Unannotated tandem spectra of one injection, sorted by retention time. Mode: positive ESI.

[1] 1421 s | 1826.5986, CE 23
large, > 33 % | 216.7418,308.6308,360.8575,396.1742,464.0384,948.9389,1018.9629,1214.8876,1290.1674

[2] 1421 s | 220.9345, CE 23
large, > 33 % | 90.9766
medium, 8–33 % | 133.9098

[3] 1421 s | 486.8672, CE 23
large, > 33 % | 78.9791,144.1661,171.9862,202.0888,229.0265

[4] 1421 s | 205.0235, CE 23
large, > 33 % | 205.0232
medium, 8–33 % | 70.0049,122.9793,125.9333

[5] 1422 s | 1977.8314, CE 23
large, > 33 % | 236.8270,273.9472,313.4963,349.0184,389.9818,564.0045,592.2906,626.4131,1595.9255,1681.9386,1740.5739,1895.2996

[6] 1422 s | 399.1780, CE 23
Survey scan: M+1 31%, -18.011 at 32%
large, > 33 % | 399.1775
small, ≤ 8 % | 84.8753,91.9139,97.8757,229.7852,280.2407,299.1617,387.0610

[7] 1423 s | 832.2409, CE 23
large, > 33 % | 355.0698
medium, 8–33 % | 221.0845,239.0961,281.0522,299.0614,415.0375,429.0889,503.1057
small, ≤ 8 % | 92.9909,107.9671,167.0550,217.7634,225.0415,397.7899

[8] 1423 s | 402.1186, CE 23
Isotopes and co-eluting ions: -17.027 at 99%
large, > 33 % | 211.1976,267.7443,306.1673,354.3862,399.2770

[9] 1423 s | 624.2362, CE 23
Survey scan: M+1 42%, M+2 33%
large, > 33 % | 80.1133,106.8923,138.9345,144.1236,189.0153,348.8853,394.8326,451.6526

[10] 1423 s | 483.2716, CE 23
large, > 33 % | 68.0513,69.9076,174.9644,218.9854,440.3684,454.6853

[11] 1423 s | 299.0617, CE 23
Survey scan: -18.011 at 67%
large, > 33 % | 53.9631,68.0319,79.9994,100.1052,124.1228,217.0621,225.1276,299.0621

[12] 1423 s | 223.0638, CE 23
large, > 33 % | 223.0635
medium, 8–33 % | 55.5291,57.3037,66.3753,74.1612,80.8399,85.1290,113.2542,145.2693

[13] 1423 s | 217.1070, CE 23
large, > 33 % | 217.1068
medium, 8–33 % | 100.9547,129.0845,155.0701

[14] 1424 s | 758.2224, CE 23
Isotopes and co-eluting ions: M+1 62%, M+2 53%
large, > 33 % | 299.0618,355.0698,359.0289,415.0362,429.0885,503.1066
medium, 8–33 % | 149.0450,167.0556,221.0845,239.0953,281.0509,758.2269
small, ≤ 8 % | 115.9628,225.0429,341.0189,369.1215,722.1660

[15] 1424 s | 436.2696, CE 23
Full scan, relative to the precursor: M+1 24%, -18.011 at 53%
large, > 33 % | 84.0770,221.7549,233.8645,388.2206

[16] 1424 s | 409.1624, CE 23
large, > 33 % | 50.0021,56.0274,68.8886,83.9064,128.0025,156.9865,202.0656,409.1610

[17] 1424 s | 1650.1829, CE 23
large, > 33 % | 166.2990,166.3082,284.4680,305.3294,315.5164,502.0165,767.6937,827.9754,1040.2291

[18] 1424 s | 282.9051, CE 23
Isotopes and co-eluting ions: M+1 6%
large, > 33 % | 65.5667,112.1972,155.6768,208.6933

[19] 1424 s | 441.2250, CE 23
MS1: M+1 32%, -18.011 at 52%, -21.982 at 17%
large, > 33 % | 441.2242
small, ≤ 8 % | 107.0678,228.9621,319.8028

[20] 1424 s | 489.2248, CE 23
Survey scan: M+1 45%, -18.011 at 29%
large, > 33 % | 489.2242
medium, 8–33 % | 64.0671,118.9340,127.9885,256.9135,339.3633,462.8536
small, ≤ 8 % | 150.0632

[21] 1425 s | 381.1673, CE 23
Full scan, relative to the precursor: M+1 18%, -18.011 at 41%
large, > 33 % | 381.1672
small, ≤ 8 % | 80.9136,121.9729,324.3777

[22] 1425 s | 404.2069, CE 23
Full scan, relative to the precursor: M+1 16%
large, > 33 % | 50.1997,54.6169,55.9794,70.9523,76.4465,89.5823,97.1237,101.7117,108.4464,125.3976,275.6068,287.5784

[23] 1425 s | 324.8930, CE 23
large, > 33 % | 54.9769,66.0480,106.0008,107.9859,146.9333,256.9056,276.1186

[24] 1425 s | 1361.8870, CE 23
large, > 33 % | 156.8909,193.9863,203.8263,217.9191,424.4547,493.1436,528.6392,1065.8809

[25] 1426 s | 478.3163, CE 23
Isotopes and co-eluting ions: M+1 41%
large, > 33 % | 66.4012,75.8887,95.7551,103.2565,109.4636,132.5122,180.4663,184.1937,189.3781

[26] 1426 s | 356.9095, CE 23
large, > 33 % | 73.0469,91.0574,150.9393,243.9870,245.0239,247.0790,287.0073

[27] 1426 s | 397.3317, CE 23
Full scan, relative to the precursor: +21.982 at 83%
large, > 33 % | 397.3312
medium, 8–33 % | 57.9392,127.1116,148.9890,220.9642,237.1867,263.0931

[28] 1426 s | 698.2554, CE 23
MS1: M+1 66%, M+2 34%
large, > 33 % | 202.0656,295.1034,312.2985,346.8351,369.1207,530.7894

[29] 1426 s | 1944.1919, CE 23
large, > 33 % | 158.8424,247.3665,276.3148,298.0444,451.1242,596.2343,761.5117,919.9059

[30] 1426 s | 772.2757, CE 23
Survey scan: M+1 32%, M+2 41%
large, > 33 % | 80.9478,188.9687,228.9356,300.3124,730.2275

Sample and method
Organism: Homo sapiens
Acquired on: Thermo Orbitrap Exploris 240
Study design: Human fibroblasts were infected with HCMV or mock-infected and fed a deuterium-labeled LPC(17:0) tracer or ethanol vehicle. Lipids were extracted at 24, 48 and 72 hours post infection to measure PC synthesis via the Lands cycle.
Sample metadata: strain: HFF-hTERT fibroblasts; treatment: HCMV infection (TB40/E-GFP); material: cultured fibroblast cells; time: 48 hours post infection; sample source: Primary human fibroblast cells (HFF)
Study: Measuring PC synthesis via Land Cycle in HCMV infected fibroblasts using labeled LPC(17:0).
